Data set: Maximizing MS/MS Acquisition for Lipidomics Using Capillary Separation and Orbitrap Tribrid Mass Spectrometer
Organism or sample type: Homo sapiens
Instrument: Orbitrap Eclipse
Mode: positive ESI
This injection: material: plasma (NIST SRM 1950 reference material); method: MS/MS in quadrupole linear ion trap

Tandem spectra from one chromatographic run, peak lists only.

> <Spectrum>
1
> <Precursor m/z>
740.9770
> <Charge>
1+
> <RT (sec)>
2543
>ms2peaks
1. 723.248 6
2. 722.696 10
3. 618.098 6
4. 549.280 10
5. 535.889 15
6. 508.604 9
7. 495.598 8
8. 424.941 8
9. 409.822 11
10. 397.674 8
11. 186.190 13
12. 185.074 18
13. 183.965 100
14. 87.937 7

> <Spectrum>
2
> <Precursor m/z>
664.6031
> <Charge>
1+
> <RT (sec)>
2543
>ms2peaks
1. 622.859 13
2. 608.466 45
3. 552.410 88
4. 551.390 19
5. 540.871 20
6. 513.829 22
7. 498.884 12
8. 496.270 100
9. 495.268 40
10. 471.809 14
11. 456.826 14
12. 440.278 16
13. 439.319 10
14. 369.371 24

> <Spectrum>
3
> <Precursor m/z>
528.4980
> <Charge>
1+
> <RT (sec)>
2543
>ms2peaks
1. 511.369 17
2. 258.118 2
3. 184.776 2
4. 184.075 100
5. 104.023 77
6. 103.089 15
7. 102.089 71
8. 86.085 8
9. 85.060 4

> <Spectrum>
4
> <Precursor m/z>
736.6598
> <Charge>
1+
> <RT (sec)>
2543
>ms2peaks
1. 718.857 6
2. 663.622 5
3. 658.970 10
4. 620.117 3
5. 607.481 11
6. 537.955 4
7. 511.003 4
8. 495.261 6
9. 483.749 4
10. 468.721 3
11. 228.901 3
12. 185.193 10
13. 183.957 24
14. 88.078 100

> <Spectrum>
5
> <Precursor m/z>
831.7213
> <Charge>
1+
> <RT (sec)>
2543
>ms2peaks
1. 572.527 100
2. 571.625 83
3. 570.530 25
4. 565.520 57
5. 552.469 17
6. 525.497 31
7. 524.520 33
8. 415.378 45
9. 301.157 38
10. 299.187 18
11. 287.151 28
12. 205.079 17
13. 184.131 33
14. 151.057 56

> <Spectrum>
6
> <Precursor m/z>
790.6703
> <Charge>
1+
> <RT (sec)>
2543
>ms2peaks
1. 607.518 3
2. 186.050 14
3. 184.995 18
4. 184.062 100
5. 147.020 2
6. 142.023 56
7. 88.043 8

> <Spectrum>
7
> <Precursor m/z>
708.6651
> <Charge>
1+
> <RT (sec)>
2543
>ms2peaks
1. 708.664 75
2. 690.665 66
3. 667.819 32
4. 637.566 35
5. 619.141 25
6. 551.239 54
7. 539.203 25
8. 527.577 25
9. 495.093 49
10. 356.831 42
11. 184.981 32
12. 184.021 100
13. 161.117 28
14. 106.986 39

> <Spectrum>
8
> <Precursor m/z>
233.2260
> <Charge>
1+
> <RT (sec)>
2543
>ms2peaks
1. 191.196 29
2. 177.119 77
3. 175.024 28
4. 163.105 35
5. 149.082 58
6. 135.158 51
7. 121.115 68
8. 109.011 35
9. 107.077 83
10. 95.027 65
11. 93.039 45
12. 81.102 41
13. 69.071 38
14. 56.956 100

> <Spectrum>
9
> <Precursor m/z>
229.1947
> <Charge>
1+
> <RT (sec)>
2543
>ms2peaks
1. 173.071 30
2. 159.100 26
3. 147.007 30
4. 119.012 28
5. 115.072 43
6. 114.053 64
7. 108.037 39
8. 105.059 46
9. 95.100 52
10. 88.069 43
11. 83.058 33
12. 81.047 25
13. 69.051 100
14. 54.994 66

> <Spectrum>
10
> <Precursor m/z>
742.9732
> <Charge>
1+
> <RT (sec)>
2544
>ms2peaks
1. 701.087 27
2. 659.017 19
3. 620.479 25
4. 619.929 100
5. 577.263 14
6. 538.087 53
7. 537.637 24
8. 524.815 14
9. 511.167 16
10. 510.700 45
11. 495.933 38
12. 453.672 33
13. 426.826 25
14. 184.098 97

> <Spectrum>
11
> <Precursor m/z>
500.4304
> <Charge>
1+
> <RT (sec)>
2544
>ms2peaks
1. 500.423 12
2. 485.271 2
3. 444.351 8
4. 284.754 2
5. 203.109 11
6. 185.061 7
7. 139.065 3
8. 74.051 100
9. 58.921 2
10. 56.014 3

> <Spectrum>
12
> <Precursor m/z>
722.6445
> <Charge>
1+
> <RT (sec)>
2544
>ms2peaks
1. 706.742 24
2. 517.598 9
3. 476.254 14
4. 467.459 12
5. 364.261 9
6. 361.287 49
7. 201.953 8
8. 184.021 17
9. 147.113 9
10. 122.971 16
11. 102.025 29
12. 80.997 11
13. 75.054 24
14. 74.020 100

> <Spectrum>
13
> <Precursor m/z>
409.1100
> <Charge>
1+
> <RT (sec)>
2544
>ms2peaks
1. 381.037 5
2. 357.020 4
3. 353.131 3
4. 348.933 8
5. 307.151 4
6. 288.791 4
7. 270.984 76
8. 231.002 5
9. 228.968 100
10. 202.136 4
11. 197.161 3
12. 149.160 4
13. 81.105 5
14. 56.919 6

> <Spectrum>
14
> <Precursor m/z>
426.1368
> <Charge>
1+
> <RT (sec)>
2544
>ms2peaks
1. 409.270 4
2. 408.920 3
3. 383.992 11
4. 355.695 100
5. 349.192 25
6. 288.940 7
7. 271.054 38
8. 230.835 6
9. 228.951 55
10. 210.998 3
11. 101.008 20
12. 84.945 4
13. 70.958 4
14. 56.902 4

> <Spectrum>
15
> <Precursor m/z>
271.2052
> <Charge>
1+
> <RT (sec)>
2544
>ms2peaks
1. 253.136 51
2. 228.943 60
3. 189.148 45
4. 161.067 60
5. 147.098 55
6. 142.056 100
7. 130.023 50
8. 121.143 44
9. 95.104 57
10. 81.061 82
11. 70.939 44
12. 69.087 48
13. 56.975 70
14. 55.048 52

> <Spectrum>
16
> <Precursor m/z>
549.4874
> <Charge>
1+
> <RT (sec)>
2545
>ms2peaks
1. 313.325 53
2. 239.137 31
3. 237.268 33
4. 135.139 46
5. 123.087 39
6. 121.109 54
7. 111.102 43
8. 109.090 68
9. 97.107 48
10. 95.062 100
11. 82.997 62
12. 81.057 86
13. 71.070 50
14. 69.015 44

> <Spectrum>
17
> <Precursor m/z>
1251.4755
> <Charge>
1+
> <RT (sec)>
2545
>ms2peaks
1. 620.933 100
2. 619.891 16
3. 597.121 12
4. 596.788 15
5. 538.984 47
6. 526.000 17
7. 496.937 29
8. 470.051 14
9. 469.740 12
10. 454.677 20
11. 398.760 14
12. 384.864 14
13. 356.694 20
14. 161.096 15

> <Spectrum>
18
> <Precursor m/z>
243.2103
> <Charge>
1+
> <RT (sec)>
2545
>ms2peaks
1. 226.019 6
2. 215.958 13
3. 188.068 5
4. 180.203 5
5. 162.088 6
6. 159.987 22
7. 148.024 5
8. 146.983 5
9. 112.048 5
10. 96.057 5
11. 95.065 4
12. 83.048 100
13. 72.920 31
14. 55.011 89

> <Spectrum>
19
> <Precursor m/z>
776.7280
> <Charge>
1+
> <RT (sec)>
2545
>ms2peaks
1. 717.460 18
2. 716.910 33
3. 606.981 20
4. 593.601 24
5. 592.867 21
6. 580.018 35
7. 543.975 35
8. 515.850 23
9. 511.905 60
10. 484.792 22
11. 469.953 23
12. 427.882 33
13. 184.091 37
14. 102.094 100

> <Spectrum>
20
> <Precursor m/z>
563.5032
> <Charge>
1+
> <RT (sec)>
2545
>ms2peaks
1. 265.227 30
2. 137.132 19
3. 135.136 26
4. 123.152 34
5. 111.109 26
6. 109.059 55
7. 97.113 47
8. 95.018 100
9. 85.099 20
10. 83.053 50
11. 81.048 51
12. 71.025 27
13. 69.086 46
14. 67.019 22

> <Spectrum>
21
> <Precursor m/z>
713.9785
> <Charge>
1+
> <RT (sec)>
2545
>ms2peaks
1. 604.232 22
2. 603.892 32
3. 576.968 67
4. 562.982 25
5. 540.912 51
6. 512.822 60
7. 509.223 29
8. 508.856 73
9. 466.863 71
10. 439.841 50
11. 424.856 58
12. 398.787 25
13. 382.686 100
14. 354.862 50

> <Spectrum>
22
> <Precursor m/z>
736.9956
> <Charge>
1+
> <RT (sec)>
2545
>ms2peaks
1. 659.115 13
2. 658.739 19
3. 620.031 16
4. 619.728 17
5. 552.907 24
6. 543.934 8
7. 525.771 15
8. 510.966 15
9. 468.814 16
10. 441.704 9
11. 426.808 14
12. 384.704 11
13. 368.374 8
14. 88.123 100

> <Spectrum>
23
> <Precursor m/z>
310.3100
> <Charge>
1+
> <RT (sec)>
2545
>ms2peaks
1. 292.287 10
2. 275.139 13
3. 265.200 38
4. 250.022 9
5. 149.121 9
6. 111.007 15
7. 101.044 100
8. 96.995 24
9. 95.128 12
10. 83.023 16
11. 81.067 15
12. 59.975 10
13. 58.995 57
14. 56.947 38

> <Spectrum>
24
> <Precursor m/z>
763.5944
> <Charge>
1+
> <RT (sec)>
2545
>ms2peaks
1. 746.291 3
2. 745.429 3
3. 286.102 4
4. 186.068 19
5. 185.005 37
6. 184.053 100
7. 88.087 14

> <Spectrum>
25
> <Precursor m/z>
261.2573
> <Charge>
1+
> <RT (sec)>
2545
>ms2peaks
1. 219.082 27
2. 204.997 34
3. 163.021 41
4. 149.136 100
5. 135.153 71
6. 121.114 55
7. 109.100 65
8. 107.129 58
9. 95.045 72
10. 93.067 35
11. 81.055 38
12. 71.078 27
13. 69.038 55
14. 56.914 51

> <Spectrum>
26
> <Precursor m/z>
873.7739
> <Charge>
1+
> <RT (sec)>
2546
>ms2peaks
1. 602.503 15
2. 600.537 73
3. 599.486 29
4. 578.501 9
5. 577.477 7
6. 576.535 100
7. 575.573 53
8. 574.559 28
9. 573.440 13
10. 264.237 8
11. 123.016 7
12. 109.064 8
13. 95.026 13
14. 81.061 15

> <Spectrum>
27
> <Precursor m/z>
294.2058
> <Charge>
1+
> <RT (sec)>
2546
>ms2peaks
1. 277.301 7
2. 238.106 12
3. 221.077 100
4. 203.093 42
5. 175.014 10
6. 165.203 9
7. 164.848 10
8. 161.051 44
9. 157.134 13
10. 123.906 7
11. 122.997 16
12. 102.092 7
13. 101.015 7
14. 56.937 34

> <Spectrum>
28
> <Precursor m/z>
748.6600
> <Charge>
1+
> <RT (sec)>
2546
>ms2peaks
1. 746.473 2
2. 624.539 9
3. 385.151 9
4. 185.217 3
5. 184.872 2
6. 184.056 45
7. 100.097 32
8. 94.997 2
9. 89.061 2
10. 74.052 100

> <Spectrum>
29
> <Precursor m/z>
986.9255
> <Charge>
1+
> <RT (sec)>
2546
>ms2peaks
1. 537.396 9
2. 369.305 27
3. 338.391 77
4. 327.938 9
5. 321.396 16
6. 259.210 9
7. 181.051 8
8. 165.149 8
9. 149.004 12
10. 147.035 17
11. 135.053 11
12. 109.118 8
13. 103.132 24
14. 102.107 100

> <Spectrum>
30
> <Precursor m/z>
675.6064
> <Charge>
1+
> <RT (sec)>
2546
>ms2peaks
1. 552.022 41
2. 524.972 28
3. 509.933 28
4. 482.864 15
5. 467.839 46
6. 440.813 15
7. 425.918 36
8. 398.845 15
9. 387.331 26
10. 383.878 34
11. 369.328 19
12. 184.101 100
13. 135.047 18
14. 81.045 23

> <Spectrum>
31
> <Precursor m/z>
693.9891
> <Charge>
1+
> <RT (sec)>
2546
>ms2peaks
1. 551.929 8
2. 370.376 100
3. 369.397 79
4. 243.252 6
5. 215.254 5
6. 189.168 5
7. 175.152 7
8. 161.048 16
9. 149.055 6
10. 147.099 15
11. 135.117 12
12. 109.086 6
13. 95.105 6
14. 81.085 5

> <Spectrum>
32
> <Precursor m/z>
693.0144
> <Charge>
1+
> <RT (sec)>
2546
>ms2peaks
1. 632.009 16
2. 631.630 12
3. 550.003 73
4. 522.866 48
5. 507.881 34
6. 480.890 24
7. 465.857 20
8. 438.517 13
9. 423.827 13
10. 370.292 51
11. 369.417 100
12. 353.862 16
13. 135.139 15
14. 94.871 15

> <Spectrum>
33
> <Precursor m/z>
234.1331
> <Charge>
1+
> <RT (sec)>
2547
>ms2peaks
1. 217.166 100
2. 198.936 19
3. 178.002 10
4. 172.995 80
5. 154.999 79
6. 146.947 8
7. 129.123 14
8. 111.110 68
9. 100.933 8
10. 99.080 7
11. 88.935 11
12. 83.044 20
13. 70.936 10
14. 54.945 25

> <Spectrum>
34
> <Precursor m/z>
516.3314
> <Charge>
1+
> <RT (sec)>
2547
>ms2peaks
1. 421.918 3
2. 415.177 7
3. 414.392 3
4. 404.323 2
5. 355.226 21
6. 327.194 11
7. 253.942 2
8. 134.956 5
9. 127.094 8
10. 119.063 17
11. 109.077 2
12. 102.062 100
13. 85.112 9

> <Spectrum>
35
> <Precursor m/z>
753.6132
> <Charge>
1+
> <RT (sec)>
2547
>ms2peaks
1. 570.581 14
2. 186.016 10
3. 185.103 26
4. 184.106 100
5. 86.121 5

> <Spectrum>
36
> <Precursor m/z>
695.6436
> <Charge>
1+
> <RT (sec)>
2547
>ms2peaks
1. 553.945 43
2. 526.963 13
3. 511.931 20
4. 427.704 11
5. 372.335 38
6. 371.346 100
7. 370.332 100
8. 369.331 38
9. 327.250 30
10. 163.131 11
11. 162.046 15
12. 147.056 11
13. 135.122 15
14. 95.056 13

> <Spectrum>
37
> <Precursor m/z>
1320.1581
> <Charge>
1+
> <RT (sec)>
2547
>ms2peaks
1. 752.557 5
2. 673.134 6
3. 672.614 35
4. 671.701 100
5. 671.368 6
6. 649.750 5
7. 630.630 6
8. 369.242 6
9. 361.275 7
10. 304.286 5
11. 303.200 26
12. 257.989 4
13. 104.091 6
14. 91.102 6

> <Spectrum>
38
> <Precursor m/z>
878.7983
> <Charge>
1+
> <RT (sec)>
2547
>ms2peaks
1. 622.607 8
2. 605.570 17
3. 604.756 10
4. 604.363 19
5. 603.648 14
6. 581.664 14
7. 580.732 12
8. 580.410 11
9. 579.514 32
10. 578.578 29
11. 577.554 21
12. 576.469 8
13. 184.087 100
14. 95.097 11

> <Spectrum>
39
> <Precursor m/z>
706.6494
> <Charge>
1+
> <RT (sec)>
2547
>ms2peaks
1. 688.665 3
2. 653.580 3
3. 591.897 3
4. 521.380 3
5. 463.295 3
6. 433.092 2
7. 369.320 11
8. 259.086 3
9. 186.081 4
10. 185.009 12
11. 184.058 100
12. 161.063 2
13. 147.163 3
14. 86.030 4

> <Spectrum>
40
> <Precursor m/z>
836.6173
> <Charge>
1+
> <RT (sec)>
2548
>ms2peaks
1. 654.647 12
2. 592.605 18
3. 578.563 64
4. 577.588 25
5. 564.544 88
6. 563.490 51
7. 550.535 24
8. 538.569 100
9. 537.617 51
10. 185.023 9
11. 184.088 65
12. 109.089 12
13. 95.048 15
14. 80.989 9

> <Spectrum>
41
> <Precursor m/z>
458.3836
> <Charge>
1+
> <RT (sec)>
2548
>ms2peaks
1. 311.128 8
2. 308.782 7
3. 308.306 46
4. 203.025 49
5. 199.060 13
6. 185.072 11
7. 181.049 61
8. 152.994 18
9. 127.143 100
10. 121.111 5
11. 119.003 5
12. 108.996 21
13. 88.090 16
14. 56.991 9

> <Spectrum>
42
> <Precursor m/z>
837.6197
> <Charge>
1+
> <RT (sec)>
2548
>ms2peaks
1. 779.493 7
2. 655.687 9
3. 579.527 25
4. 578.541 12
5. 565.642 15
6. 564.553 20
7. 563.576 6
8. 551.400 6
9. 539.517 23
10. 538.684 13
11. 538.313 17
12. 537.547 6
13. 185.156 8
14. 184.005 100

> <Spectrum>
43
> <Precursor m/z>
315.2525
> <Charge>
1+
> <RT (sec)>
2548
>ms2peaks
1. 226.049 20
2. 203.157 86
3. 185.104 30
4. 149.026 31
5. 139.035 100
6. 121.122 54
7. 97.079 24
8. 93.005 12
9. 91.963 16
10. 91.072 28
11. 81.090 23
12. 69.054 16
13. 57.062 38
14. 54.920 17

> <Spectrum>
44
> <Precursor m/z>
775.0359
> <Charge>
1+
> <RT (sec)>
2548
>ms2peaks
1. 715.050 7
2. 604.994 6
3. 577.923 7
4. 541.791 7
5. 514.084 5
6. 509.949 14
7. 482.849 5
8. 467.908 11
9. 425.794 9
10. 315.880 4
11. 315.355 100
12. 314.333 54
13. 183.985 5
14. 100.093 10

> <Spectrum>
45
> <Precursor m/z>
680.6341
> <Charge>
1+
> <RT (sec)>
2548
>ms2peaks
1. 663.446 32
2. 662.528 34
3. 609.313 5
4. 607.409 85
5. 556.885 24
6. 553.517 5
7. 551.325 100
8. 515.078 7
9. 514.745 6
10. 512.315 7
11. 495.385 46
12. 494.967 9
13. 430.795 7
14. 369.291 6

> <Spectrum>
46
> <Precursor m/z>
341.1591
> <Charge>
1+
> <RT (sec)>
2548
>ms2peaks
1. 325.001 41
2. 281.010 4
3. 99.135 68
4. 97.076 5
5. 94.968 7
6. 91.052 83
7. 85.094 7
8. 81.013 5
9. 75.076 4
10. 73.047 100
11. 71.081 8
12. 68.926 6
13. 57.973 5
14. 57.037 18

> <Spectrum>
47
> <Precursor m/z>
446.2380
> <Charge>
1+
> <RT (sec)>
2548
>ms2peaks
1. 360.079 100
2. 358.969 26
3. 342.060 23
4. 205.083 33
5. 204.154 64
6. 203.110 54
7. 186.145 18
8. 185.102 22
9. 167.052 18
10. 149.012 21
11. 99.004 74
12. 91.077 23
13. 72.998 31
14. 71.023 14

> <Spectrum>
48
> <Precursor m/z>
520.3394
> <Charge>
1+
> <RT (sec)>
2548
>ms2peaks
1. 502.387 16
2. 383.328 5
3. 382.218 3
4. 298.811 4
5. 284.101 3
6. 282.184 5
7. 264.176 6
8. 184.026 100
9. 160.162 3
10. 159.055 7
11. 104.056 66
12. 102.134 34
13. 89.026 3
14. 86.056 6

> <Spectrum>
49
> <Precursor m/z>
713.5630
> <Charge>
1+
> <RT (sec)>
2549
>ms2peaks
1. 603.970 87
2. 576.966 61
3. 561.830 42
4. 540.897 58
5. 512.879 85
6. 508.807 77
7. 481.822 38
8. 466.780 100
9. 439.657 50
10. 424.964 45
11. 398.697 66
12. 397.749 33
13. 382.740 45
14. 354.772 43

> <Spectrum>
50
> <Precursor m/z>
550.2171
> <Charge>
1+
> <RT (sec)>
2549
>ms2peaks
1. 510.866 15
2. 497.300 6
3. 468.920 37
4. 426.849 61
5. 384.749 100
6. 383.684 5
7. 372.146 5
8. 356.669 32
9. 301.078 5
10. 241.109 6
11. 240.176 9
12. 239.118 6
13. 223.121 6
14. 222.024 6

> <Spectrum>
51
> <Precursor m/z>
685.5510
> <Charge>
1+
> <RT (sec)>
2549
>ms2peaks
1. 570.614 100
2. 430.039 4
3. 360.132 12
4. 359.727 4
5. 359.057 9
6. 356.019 11
7. 354.865 8
8. 300.120 5
9. 272.134 5
10. 240.084 6
11. 239.258 4
12. 225.109 6
13. 184.067 6
14. 91.051 6

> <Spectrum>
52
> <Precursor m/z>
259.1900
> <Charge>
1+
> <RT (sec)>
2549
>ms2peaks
1. 175.130 29
2. 161.143 51
3. 147.113 100
4. 133.106 79
5. 121.126 25
6. 119.124 55
7. 111.040 17
8. 109.007 28
9. 107.096 31
10. 105.115 41
11. 91.033 20
12. 83.020 17
13. 68.980 26
14. 56.980 27

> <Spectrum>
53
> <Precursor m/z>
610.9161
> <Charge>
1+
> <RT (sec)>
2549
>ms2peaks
1. 542.936 11
2. 511.071 13
3. 483.705 8
4. 468.926 10
5. 356.029 100
6. 355.085 54
7. 345.993 7
8. 299.067 14
9. 286.005 10
10. 284.961 9
11. 239.033 13
12. 222.117 10
13. 221.052 8
14. 72.963 8

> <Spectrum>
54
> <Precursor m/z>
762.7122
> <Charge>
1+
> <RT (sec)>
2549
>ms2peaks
1. 186.063 11
2. 185.099 22
3. 184.016 100
4. 88.115 7

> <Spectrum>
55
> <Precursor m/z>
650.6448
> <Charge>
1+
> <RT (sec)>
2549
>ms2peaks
1. 632.612 17
2. 582.874 14
3. 550.923 78
4. 524.028 29
5. 508.897 43
6. 481.879 13
7. 466.906 22
8. 424.849 26
9. 382.740 20
10. 362.322 14
11. 354.869 10
12. 264.221 100
13. 184.065 20
14. 81.080 23

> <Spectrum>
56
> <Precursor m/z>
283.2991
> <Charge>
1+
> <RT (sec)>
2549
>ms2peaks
1. 142.072 100
2. 88.107 40
3. 54.948 12

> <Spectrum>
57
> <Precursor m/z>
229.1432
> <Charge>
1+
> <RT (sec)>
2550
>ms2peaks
1. 159.100 10
2. 151.025 9
3. 147.110 9
4. 145.090 12
5. 119.153 9
6. 115.112 10
7. 114.027 15
8. 105.079 12
9. 100.085 100
10. 95.083 11
11. 88.107 15
12. 69.093 23
13. 57.016 9
14. 54.948 20

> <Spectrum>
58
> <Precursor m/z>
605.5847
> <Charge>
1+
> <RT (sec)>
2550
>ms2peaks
1. 570.801 35
2. 570.460 38
3. 346.374 100
4. 299.268 80
5. 265.267 41
6. 121.075 40
7. 111.121 34
8. 109.144 57
9. 97.054 64
10. 95.088 88
11. 83.053 54
12. 81.076 70
13. 69.033 40
14. 66.897 35

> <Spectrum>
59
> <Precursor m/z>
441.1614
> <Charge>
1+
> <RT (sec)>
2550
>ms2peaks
1. 398.718 8
2. 385.233 8
3. 381.242 10
4. 356.822 25
5. 352.036 35
6. 315.266 5
7. 265.238 6
8. 158.916 11
9. 121.011 6
10. 111.081 5
11. 99.115 100
12. 97.034 5
13. 83.023 4
14. 57.011 6

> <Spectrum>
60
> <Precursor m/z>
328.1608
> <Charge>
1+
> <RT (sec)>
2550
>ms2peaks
1. 251.990 4
2. 239.112 100
3. 238.082 5
4. 233.018 6
5. 227.025 8
6. 225.026 39
7. 221.082 86
8. 153.026 5
9. 98.978 22
10. 90.936 6
11. 90.000 4
12. 83.014 4
13. 73.046 7
14. 56.963 8

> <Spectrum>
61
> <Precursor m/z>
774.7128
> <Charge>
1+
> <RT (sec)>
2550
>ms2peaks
1. 714.957 10
2. 604.894 4
3. 590.970 5
4. 577.927 7
5. 513.815 5
6. 510.016 8
7. 468.140 4
8. 467.754 6
9. 314.310 60
10. 185.042 12
11. 184.042 100
12. 124.984 4
13. 102.043 5
14. 100.046 18

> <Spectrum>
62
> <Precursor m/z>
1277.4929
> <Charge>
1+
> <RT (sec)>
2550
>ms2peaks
1. 620.836 100
2. 605.035 20
3. 566.832 20
4. 538.888 52
5. 538.201 24
6. 528.784 20
7. 525.799 24
8. 511.799 38
9. 496.757 20
10. 484.812 35
11. 469.849 23
12. 427.942 20
13. 426.862 26
14. 383.836 38

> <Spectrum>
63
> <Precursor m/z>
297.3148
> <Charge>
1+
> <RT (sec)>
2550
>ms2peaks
1. 228.905 22
2. 227.015 100
3. 225.967 22
4. 225.074 39
5. 120.995 15
6. 97.038 16
7. 95.037 18
8. 91.046 26
9. 85.083 16
10. 81.010 19
11. 73.055 26
12. 69.019 30
13. 56.979 46
14. 54.897 31

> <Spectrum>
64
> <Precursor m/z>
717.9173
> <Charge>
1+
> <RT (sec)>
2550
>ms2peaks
1. 608.025 50
2. 593.996 34
3. 580.929 77
4. 565.930 34
5. 544.918 39
6. 512.946 93
7. 485.879 47
8. 470.813 76
9. 428.829 100
10. 426.989 28
11. 401.815 30
12. 386.730 95
13. 358.746 36
14. 184.029 38

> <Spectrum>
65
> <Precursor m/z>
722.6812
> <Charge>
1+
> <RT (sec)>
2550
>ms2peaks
1. 670.460 2
2. 667.147 2
3. 599.579 9
4. 540.895 3
5. 540.437 10
6. 528.520 3
7. 183.999 3
8. 146.918 12
9. 101.862 2
10. 87.938 3
11. 75.093 14
12. 74.032 100

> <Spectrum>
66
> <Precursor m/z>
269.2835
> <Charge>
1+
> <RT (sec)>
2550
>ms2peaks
1. 209.083 8
2. 195.098 7
3. 125.050 5
4. 123.033 5
5. 109.149 6
6. 99.074 100
7. 97.061 8
8. 95.006 5
9. 85.094 6
10. 83.034 12
11. 81.061 8
12. 69.006 9
13. 56.934 18
14. 54.923 33

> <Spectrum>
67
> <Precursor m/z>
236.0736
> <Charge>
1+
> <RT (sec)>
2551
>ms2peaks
1. 219.069 100
2. 180.052 39
3. 179.081 9
4. 141.025 72
5. 133.081 6
6. 107.099 7
7. 105.005 9
8. 103.969 13
9. 102.039 18
10. 95.019 41
11. 76.998 13
12. 58.002 18
13. 56.937 39
14. 55.937 13

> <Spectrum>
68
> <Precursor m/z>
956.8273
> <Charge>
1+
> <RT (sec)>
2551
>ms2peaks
1. 829.478 13
2. 816.474 12
3. 644.281 12
4. 632.613 15
5. 601.761 16
6. 595.552 10
7. 324.213 15
8. 141.903 12
9. 134.906 10
10. 110.895 11
11. 102.122 20
12. 100.082 100
13. 96.059 11
14. 82.947 15

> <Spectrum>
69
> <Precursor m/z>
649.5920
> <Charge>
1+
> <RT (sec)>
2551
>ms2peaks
1. 631.774 23
2. 550.084 19
3. 427.516 18
4. 373.297 35
5. 369.395 35
6. 367.278 19
7. 361.352 93
8. 263.193 17
9. 123.089 23
10. 107.006 31
11. 97.044 19
12. 95.045 16
13. 93.105 20
14. 81.009 100

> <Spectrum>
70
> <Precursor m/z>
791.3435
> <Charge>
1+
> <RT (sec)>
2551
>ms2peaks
1. 775.671 5
2. 775.282 31
3. 774.412 5
4. 733.548 7
5. 651.488 12
6. 521.383 4
7. 495.304 6
8. 362.098 4
9. 315.849 6
10. 315.315 67
11. 314.350 59
12. 184.024 100
13. 142.000 11
14. 121.050 6

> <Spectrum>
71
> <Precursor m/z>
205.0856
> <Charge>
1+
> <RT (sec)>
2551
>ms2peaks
1. 191.109 27
2. 188.098 67
3. 177.848 67
4. 164.026 31
5. 149.982 100
6. 149.046 82
7. 146.013 37
8. 133.027 46
9. 125.014 27
10. 121.977 28
11. 114.928 31
12. 93.956 32
13. 69.001 26
14. 56.990 33

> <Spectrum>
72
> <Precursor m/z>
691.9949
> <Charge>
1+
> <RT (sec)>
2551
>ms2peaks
1. 632.140 23
2. 582.013 28
3. 554.920 29
4. 550.015 100
5. 522.943 96
6. 507.936 40
7. 481.982 21
8. 480.848 34
9. 465.824 46
10. 439.851 30
11. 423.722 75
12. 370.223 40
13. 369.682 30
14. 369.175 62

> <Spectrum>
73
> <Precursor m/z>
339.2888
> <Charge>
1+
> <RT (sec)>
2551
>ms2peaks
1. 322.398 38
2. 304.281 41
3. 283.277 45
4. 135.055 30
5. 124.958 31
6. 109.123 35
7. 98.032 35
8. 97.089 85
9. 95.115 52
10. 83.072 67
11. 80.956 35
12. 71.099 39
13. 69.020 73
14. 56.995 100

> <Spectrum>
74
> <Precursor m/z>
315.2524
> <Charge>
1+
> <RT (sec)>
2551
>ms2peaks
1. 227.115 35
2. 216.027 100
3. 204.129 51
4. 203.170 82
5. 149.033 46
6. 139.945 54
7. 139.021 93
8. 122.048 32
9. 102.090 30
10. 97.103 33
11. 88.069 39
12. 81.053 42
13. 71.003 42
14. 56.997 44

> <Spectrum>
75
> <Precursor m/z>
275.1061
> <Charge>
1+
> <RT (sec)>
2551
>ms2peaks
1. 257.239 27
2. 197.000 53
3. 149.056 17
4. 135.099 16
5. 123.068 29
6. 121.073 16
7. 111.053 11
8. 109.099 19
9. 107.007 15
10. 104.964 100
11. 95.086 28
12. 81.095 12
13. 70.994 15
14. 57.015 17

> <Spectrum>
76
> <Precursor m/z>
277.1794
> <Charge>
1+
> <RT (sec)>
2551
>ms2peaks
1. 261.032 17
2. 236.151 100
3. 222.020 66
4. 220.027 15
5. 218.068 16
6. 205.250 17
7. 194.047 16
8. 180.026 37
9. 176.085 24
10. 159.926 24
11. 137.100 17
12. 93.087 17
13. 59.951 19
14. 56.993 87

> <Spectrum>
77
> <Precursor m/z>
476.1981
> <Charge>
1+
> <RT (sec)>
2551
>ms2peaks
1. 412.172 37
2. 372.172 71
3. 302.037 41
4. 296.998 58
5. 242.025 47
6. 241.010 79
7. 240.033 66
8. 226.841 46
9. 226.024 61
10. 167.019 44
11. 148.976 52
12. 142.039 100
13. 123.045 63
14. 88.053 62

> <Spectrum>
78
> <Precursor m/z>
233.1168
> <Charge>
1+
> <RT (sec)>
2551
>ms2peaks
1. 215.076 52
2. 205.128 29
3. 177.076 38
4. 149.172 35
5. 135.076 38
6. 121.137 73
7. 109.051 30
8. 107.058 71
9. 104.998 31
10. 94.993 56
11. 93.019 37
12. 81.085 41
13. 68.909 43
14. 57.011 100

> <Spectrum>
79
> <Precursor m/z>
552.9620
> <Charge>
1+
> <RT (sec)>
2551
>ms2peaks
1. 510.931 19
2. 468.830 48
3. 426.811 72
4. 425.679 2
5. 384.758 100
6. 383.793 8
7. 371.092 2
8. 356.784 30
9. 296.083 2
10. 240.086 2
11. 239.252 3
12. 223.028 3
13. 222.030 2
14. 221.011 2

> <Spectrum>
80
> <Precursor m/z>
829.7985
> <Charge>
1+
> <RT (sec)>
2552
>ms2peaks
1. 648.550 12
2. 573.214 6
3. 572.621 100
4. 571.640 85
5. 570.620 14
6. 525.502 20
7. 524.457 20
8. 523.448 13
9. 272.326 8
10. 225.134 8
11. 184.050 18
12. 109.037 7
13. 95.123 8
14. 81.090 7

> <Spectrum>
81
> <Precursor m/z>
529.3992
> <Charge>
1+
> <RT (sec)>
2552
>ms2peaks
1. 511.354 16
2. 346.303 4
3. 184.057 100
4. 104.136 77

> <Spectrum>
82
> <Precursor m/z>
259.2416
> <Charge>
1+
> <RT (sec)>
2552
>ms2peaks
1. 217.095 21
2. 175.039 42
3. 161.134 36
4. 147.026 100
5. 133.085 70
6. 123.014 45
7. 121.121 22
8. 118.998 48
9. 107.000 24
10. 105.014 48
11. 95.108 39
12. 81.050 29
13. 70.977 22
14. 56.988 30

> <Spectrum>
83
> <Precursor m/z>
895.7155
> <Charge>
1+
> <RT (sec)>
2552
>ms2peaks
1. 831.675 54
2. 810.653 100
3. 725.467 36
4. 627.790 38
5. 627.444 31
6. 625.390 44
7. 601.182 31
8. 600.414 30
9. 593.631 34
10. 449.316 51
11. 287.295 71
12. 269.261 30
13. 146.953 33
14. 80.962 62

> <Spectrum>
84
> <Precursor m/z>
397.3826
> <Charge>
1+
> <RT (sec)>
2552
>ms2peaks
1. 369.855 73
2. 369.347 38
3. 355.739 79
4. 161.116 56
5. 149.089 34
6. 146.990 100
7. 135.094 44
8. 121.094 31
9. 109.147 51
10. 83.091 27
11. 81.043 32
12. 71.036 25
13. 69.075 27
14. 57.016 29

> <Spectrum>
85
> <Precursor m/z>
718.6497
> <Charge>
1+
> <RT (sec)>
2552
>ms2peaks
1. 658.873 8
2. 608.856 5
3. 577.510 7
4. 513.848 6
5. 429.872 7
6. 397.855 7
7. 397.349 100
8. 387.822 4
9. 184.074 76
10. 161.125 8
11. 147.062 10
12. 135.129 8
13. 125.049 5
14. 85.083 6

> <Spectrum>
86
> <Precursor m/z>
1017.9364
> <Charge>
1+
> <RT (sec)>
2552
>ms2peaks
1. 684.833 20
2. 369.379 100
3. 287.173 13
4. 259.305 13
5. 215.244 21
6. 205.021 13
7. 203.247 20
8. 175.069 15
9. 149.047 15
10. 147.045 41
11. 135.065 14
12. 119.112 12
13. 94.987 22
14. 81.005 14

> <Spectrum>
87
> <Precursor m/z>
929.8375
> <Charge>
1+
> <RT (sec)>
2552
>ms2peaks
1. 675.695 36
2. 651.678 13
3. 649.629 100
4. 627.852 20
5. 627.459 54
6. 625.445 34
7. 605.580 14
8. 601.576 30
9. 599.575 21
10. 578.682 25
11. 577.605 15
12. 286.846 15
13. 185.111 16
14. 95.097 17

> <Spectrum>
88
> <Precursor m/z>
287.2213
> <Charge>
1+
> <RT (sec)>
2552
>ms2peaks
1. 175.156 68
2. 161.069 94
3. 147.009 62
4. 135.052 86
5. 133.125 82
6. 121.140 44
7. 111.151 59
8. 109.108 64
9. 99.026 100
10. 95.122 85
11. 93.110 40
12. 81.056 69
13. 69.072 64
14. 56.893 44

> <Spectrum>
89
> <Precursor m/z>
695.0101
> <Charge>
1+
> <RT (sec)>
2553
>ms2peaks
1. 587.949 16
2. 555.994 43
3. 514.193 14
4. 513.794 16
5. 369.125 60
6. 355.099 15
7. 329.246 14
8. 299.026 78
9. 295.058 77
10. 239.054 100
11. 225.020 77
12. 221.148 85
13. 167.084 34
14. 149.050 42

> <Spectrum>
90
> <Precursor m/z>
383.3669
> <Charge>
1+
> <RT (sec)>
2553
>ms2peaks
1. 355.717 100
2. 327.067 85
3. 215.159 16
4. 213.105 29
5. 197.182 14
6. 175.133 16
7. 161.100 20
8. 147.095 17
9. 109.087 18
10. 97.074 17
11. 95.101 19
12. 85.077 16
13. 81.057 14
14. 56.986 20

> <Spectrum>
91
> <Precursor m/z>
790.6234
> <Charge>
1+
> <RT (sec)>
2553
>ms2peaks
1. 731.545 5
2. 607.443 2
3. 598.335 3
4. 186.137 11
5. 185.052 15
6. 184.066 100
7. 142.031 30
8. 88.061 4
9. 86.043 5
